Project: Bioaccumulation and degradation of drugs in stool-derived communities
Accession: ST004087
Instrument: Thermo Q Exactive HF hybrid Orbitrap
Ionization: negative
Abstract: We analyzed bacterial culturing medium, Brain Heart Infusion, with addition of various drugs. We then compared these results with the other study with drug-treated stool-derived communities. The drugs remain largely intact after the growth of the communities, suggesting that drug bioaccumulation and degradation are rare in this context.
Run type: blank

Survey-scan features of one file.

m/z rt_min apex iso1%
359.033 1.29 2.8e4 -
317.830 1.30 9.4e4 -
199.805 1.30 5.1e4 -
153.055 1.30 3.5e4 -
98.906 1.30 3.0e4 -
307.856 1.30 2.9e4 -
78.918 1.30 2.9e4 -
114.933 1.30 5.5e4 -
192.993 1.30 3.8e4 -
140.996 1.30 3.2e4 -
299.077 1.30 2.5e4 -
275.906 1.31 3.5e4 -
242.907 1.31 3.3e4 -
91.029 1.31 3.2e4 -
123.008 1.31 4.1e4 -
185.006 1.31 3.0e4 -
187.002 1.31 2.1e4 -
247.000 1.32 7.4e4 -
337.012 1.32 5.2e4 -
119.946 1.32 5.1e4 -
126.904 1.32 4.9e4 -
117.918 1.32 4.5e4 -
121.040 1.32 4.5e4 -
102.931 1.32 4.4e4 -
285.037 1.32 4.3e4 -
181.011 1.32 3.5e4 -
411.029 1.32 3.5e4 -
148.021 1.32 3.4e4 -
247.020 1.32 3.4e4 -
463.023 1.32 3.4e4 -
368.999 1.32 3.1e4 -
449.043 1.32 3.0e4 -
425.025 1.32 3.0e4 -
80.916 1.32 3.0e4 -
336.993 1.32 2.9e4 -
331.003 1.32 2.8e4 -
355.003 1.32 2.7e4 -
229.072 1.32 2.7e4 -
245.103 1.32 2.2e4 -
449.025 1.32 2.1e4 -
257.819 1.33 2.5e5 -
259.816 1.33 8.2e4 -
215.051 1.33 3.8e4 -
252.994 1.33 3.4e4 -
431.033 1.33 3.1e4 -
242.990 1.33 2.7e4 -
295.041 1.33 2.4e4 -
151.039 1.33 2.2e4 -
92.927 1.33 3.9e4 -
353.005 1.33 3.6e4 -
105.018 1.33 3.5e4 -
293.006 1.33 3.4e4 -
329.025 1.33 3.4e4 -
141.066 1.33 2.5e4 -
238.995 1.34 4.1e4 -
393.019 1.34 3.5e4 -
609.558 1.34 3.0e4 -
358.995 1.34 2.3e4 -
99.925 1.34 1.5e5 -
145.013 1.34 7.9e4 -
269.022 1.34 5.3e4 -
403.021 1.34 5.0e4 -
313.012 1.34 4.6e4 -
134.894 1.34 4.5e4 -
243.007 1.34 4.2e4 -
108.045 1.34 3.2e4 -
389.006 1.34 3.2e4 -
197.003 1.34 3.1e4 -
329.043 1.34 3.0e4 -
144.041 1.34 2.7e4 -
139.001 1.34 2.7e4 -
469.030 1.34 2.4e4 -
411.010 1.34 2.3e4 -
150.055 1.35 8.0e4 -
183.007 1.35 3.4e4 -
359.016 1.35 3.3e4 -
166.996 1.35 2.9e4 -
465.019 1.35 2.7e4 -
123.019 1.35 2.6e4 -
174.964 1.35 2.3e4 -
125.035 1.35 2.2e4 -
272.883 1.36 3.0e4 -
104.953 1.36 2.9e4 -
112.040 1.36 2.5e4 -
196.022 1.36 5.3e4 -
187.038 1.36 4.2e4 -
435.028 1.36 4.0e4 -
77.004 1.36 3.3e4 -
233.024 1.36 3.2e4 -
301.029 1.36 3.1e4 -
217.029 1.36 2.6e4 -
213.879 1.37 1.0e5 -
155.012 1.37 5.6e4 -
317.043 1.37 5.1e4 -
255.007 1.37 3.6e4 -
433.031 1.37 3.3e4 -
373.032 1.37 3.0e4 -
421.013 1.37 3.0e4 -
391.023 1.37 2.9e4 -
200.950 1.37 2.8e4 -
153.016 1.37 2.8e4 -
263.035 1.37 2.8e4 -
413.042 1.37 2.7e4 -
245.004 1.37 2.6e4 -
461.026 1.37 2.2e4 -
118.926 1.37 4.0e4 -
130.957 1.37 3.7e4 -
333.000 1.37 3.3e4 -
431.053 1.37 3.2e4 -
156.030 1.37 2.9e4 -
100.952 1.38 3.3e4 -
100.914 1.38 2.9e4 -
225.016 1.38 2.9e4 -
417.018 1.38 2.8e4 -
61.979 1.38 2.7e4 -
383.051 1.38 2.5e4 -
116.920 1.38 1.6e5 -
113.925 1.38 8.4e4 -
287.013 1.38 5.5e4 -
162.017 1.38 3.0e4 -
105.018 1.38 2.8e4 -
197.808 1.39 1.0e5 -
437.024 1.39 4.1e4 -
375.845 1.39 3.9e4 -
126.019 1.39 3.8e4 -
98.906 1.39 3.4e4 -
315.833 1.39 1.1e5 -
164.035 1.39 4.2e4 -
163.021 1.39 2.7e4 -
94.980 1.40 6.9e4 -
264.992 1.40 4.4e4 -
230.882 1.40 4.2e4 -
451.039 1.40 4.1e4 -
399.027 1.40 4.1e4 -
245.024 1.40 3.1e4 -
403.878 1.40 2.3e4 -
118.992 1.40 5.1e4 -
203.056 1.40 4.7e4 -
349.049 1.40 3.1e4 -
389.006 1.40 2.8e4 -
198.954 1.40 2.5e4 -
164.996 1.40 2.5e4 -
407.034 1.40 3.3e4 -
409.031 1.40 2.7e4 -
98.938 1.41 7.9e4 -
305.005 1.41 4.7e4 -
215.877 1.41 4.2e4 -
320.999 1.41 3.7e4 -
357.037 1.41 3.3e4 -
119.024 1.41 3.1e4 -
609.558 1.41 2.8e4 -
146.971 1.41 2.5e4 -
182.006 1.41 2.3e4 -
223.908 1.41 5.0e4 -
379.040 1.41 4.7e4 -
181.011 1.41 3.2e4 -
275.880 1.41 2.9e4 -
143.071 1.41 2.9e4 -
247.082 1.41 2.6e4 -
443.035 1.41 2.5e4 -
467.034 1.41 2.4e4 -
281.005 1.42 4.9e4 -
351.028 1.42 4.4e4 -
367.021 1.42 4.2e4 -
121.010 1.42 3.9e4 -
336.993 1.42 3.4e4 -
228.990 1.42 3.3e4 -
429.019 1.42 3.2e4 -
178.993 1.42 2.9e4 -
413.043 1.42 2.4e4 -
187.018 1.42 6.2e4 -
235.020 1.42 4.9e4 -
375.028 1.42 4.6e4 -
329.006 1.42 4.2e4 -
399.010 1.42 4.1e4 -
383.034 1.42 3.7e4 -
325.031 1.42 3.6e4 -
137.986 1.42 3.3e4 -
134.014 1.42 3.2e4 -
158.987 1.42 3.1e4 -
103.919 1.42 3.1e4 -
329.025 1.42 3.1e4 -
197.002 1.42 3.1e4 -
174.964 1.42 3.1e4 -
397.013 1.42 3.0e4 -
61.996 1.42 2.8e4 -
355.003 1.42 2.7e4 -
477.038 1.42 2.7e4 -
324.993 1.42 2.4e4 -
145.923 1.43 1.1e5 -
215.056 1.43 3.6e4 -
200.034 1.43 2.7e4 -
102.956 1.43 7.6e4 -
118.040 1.43 3.3e4 -
340.203 1.43 3.0e4 -
359.033 1.43 2.9e4 -
144.041 1.43 2.7e4 -
101.933 1.44 1.5e5 -
293.176 1.44 8.9e4 -
297.037 1.44 5.4e4 -
